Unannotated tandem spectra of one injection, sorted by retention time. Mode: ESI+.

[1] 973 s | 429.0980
73.0503 40
111.1230 12
147.0701 100
148.0709 13
149.0515 58
149.0692 11
175.0751 22
207.0404 12
209.0180 14
238.0999 10
308.9633 12
311.3009 11
324.9980 49
341.0232 10

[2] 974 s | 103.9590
65.0442 38
66.0520 14
78.0409 32
79.0574 16
92.0531 99
93.0513 31
93.0644 100
93.0768 16

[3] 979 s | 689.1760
632.3469 2
633.3450 1
634.3351 1
648.3742 1
650.3578 1
689.1719 100

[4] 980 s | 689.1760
632.3378 2
634.3299 1
648.3755 1
649.3802 1
689.1735 100

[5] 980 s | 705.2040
705.2009 100
705.4999 1

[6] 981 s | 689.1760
208.0373 1
387.2099 1
632.3462 1
633.3369 1
648.3794 2
649.3953 1
650.3802 1
675.7795 1
689.1716 100

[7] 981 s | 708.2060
124.0897 4
200.0688 5
267.1213 2
302.0423 12
306.1263 3
362.1942 4
369.0816 3
418.2594 10
474.3228 26
475.3132 5
530.3887 7
586.4383 2
706.2141 4
708.2034 100

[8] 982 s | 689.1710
73.0510 1
226.0667 1
268.9843 1
632.3413 1
633.3428 1
648.3771 1
649.3683 1
689.1739 100

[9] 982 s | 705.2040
704.5234 1
705.2040 100

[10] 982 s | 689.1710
604.4430 1
632.3587 1
634.3432 1
649.3932 1
650.3728 1
689.1738 100

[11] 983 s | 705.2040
107.9650 1
384.0516 1
705.2037 100

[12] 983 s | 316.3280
56.0498 6
70.0688 26
85.1031 10
88.0807 100
91.0550 7
102.0967 9
106.0919 77
107.0653 5
109.1035 6
145.1025 8
163.0452 6
183.0889 8
298.3112 17
316.3257 73
